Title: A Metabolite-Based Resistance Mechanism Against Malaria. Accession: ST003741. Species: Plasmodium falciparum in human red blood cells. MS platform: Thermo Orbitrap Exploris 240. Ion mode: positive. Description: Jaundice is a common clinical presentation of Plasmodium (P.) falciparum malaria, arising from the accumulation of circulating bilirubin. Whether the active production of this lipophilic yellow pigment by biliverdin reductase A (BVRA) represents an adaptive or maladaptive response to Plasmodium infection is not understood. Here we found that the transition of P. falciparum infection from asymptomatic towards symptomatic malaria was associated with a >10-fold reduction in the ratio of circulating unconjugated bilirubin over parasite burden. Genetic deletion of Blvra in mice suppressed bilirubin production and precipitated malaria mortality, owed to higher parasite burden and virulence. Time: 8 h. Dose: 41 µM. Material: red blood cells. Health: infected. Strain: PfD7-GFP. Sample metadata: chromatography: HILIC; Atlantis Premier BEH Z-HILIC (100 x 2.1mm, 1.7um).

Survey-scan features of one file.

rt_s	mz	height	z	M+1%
158	616.124	5.8e4	-	-
158	277.104	4.8e4	-	-
158	280.995	4.8e4	-	-
158	261.131	4.2e4	-	-
158	377.004	4.2e4	-	-
159	251.139	1.5e5	-	-
159	375.009	1.1e5	-	-
159	663.452	7.4e4	-	-
159	365.978	4.8e4	-	-
160	160.031	1.9e5	-	-
160	209.102	1.2e5	-	-
160	231.084	5.6e4	-	-
160	210.135	4.9e4	-	-
160	76.039	4.0e5	-	-
160	83.060	3.1e5	-	-
160	195.099	1.9e5	-	-
160	274.081	8.7e4	-	-
160	758.299	6.5e4	-	-
160	328.011	6.1e4	-	-
160	376.007	5.9e4	-	-
160	137.024	5.9e4	-	-
160	137.068	5.8e4	-	-
160	137.057	5.5e4	-	-
161	182.103	4.5e5	-	-
161	158.154	1.2e5	-	-
161	279.997	1.0e5	-	-
161	239.968	6.2e4	-	-
162	254.160	4.9e4	-	-
163	334.337	1.1e5	-	-
163	236.970	3.9e4	-	-
164	749.286	6.7e4	1	51
164	302.196	6.3e4	-	-
165	307.122	1.7e5	-	-
165	86.096	9.1e4	-	-
165	118.061	6.4e4	-	-
165	230.982	6.3e4	-	-
166	680.479	1.4e5	1	49
166	276.101	1.2e5	-	-
167	337.133	2.0e5	1	23
167	94.065	1.5e5	-	-
167	298.274	7.2e4	-	-
167	229.011	6.9e4	-	-
167	101.071	4.3e4	-	-
167	181.009	3.8e4	-	-
168	184.985	4.0e5	-	-
168	132.102	2.0e5	-	-
168	232.135	1.4e5	-	-
168	234.151	1.2e5	-	-
168	166.072	9.6e4	-	-
168	182.190	5.2e4	-	-
168	290.188	5.1e4	-	-
168	226.012	4.2e4	-	-
169	744.164	1.0e5	1	52
170	124.039	2.9e5	-	-
170	617.152	1.2e5	-	-
170	226.101	1.0e5	-	-
170	208.098	4.3e4	-	-
171	728.189	3.5e5	1	43
171	83.060	2.6e5	-	-
171	349.158	1.1e5	-	-
171	449.191	6.3e4	-	-
171	616.124	6.1e4	-	-
171	346.164	5.2e4	-	-
171	826.207	4.5e4	1	46
171	434.203	3.9e4	-	-
172	335.166	3.6e5	1	15
172	307.135	3.5e5	1	12
172	335.142	3.1e5	1	10
172	436.195	1.8e5	1	20
172	435.199	1.5e5	-	-
172	334.146	1.4e5	-	-
172	408.165	1.4e5	-	-
172	434.179	1.3e5	-	-
172	329.061	1.2e5	-	-
172	407.168	1.1e5	-	-
172	435.175	1.1e5	-	-
172	338.178	8.4e4	-	-
172	328.064	5.7e4	-	-
172	348.161	5.5e4	-	-
172	338.341	5.1e4	-	-
172	508.197	4.2e4	-	-
172	617.222	4.1e4	-	-
172	448.195	3.9e4	-	-
173	653.140	2.4e5	1	32
173	310.147	1.3e5	-	-
173	313.087	6.4e4	-	-
173	309.151	6.2e4	-	-
173	337.182	5.4e4	-	-
173	433.183	5.1e4	-	-
173	534.213	4.7e4	-	-
173	306.139	4.7e4	-	-
173	410.180	4.5e4	-	-
173	676.207	1.6e5	1	43
173	334.170	4.1e4	-	-
174	195.122	4.7e5	-	-
174	184.985	4.1e5	-	-
174	185.983	2.8e5	-	-
174	292.132	9.9e4	-	-
174	649.150	6.0e4	-	-
175	652.148	3.0e5	-	-
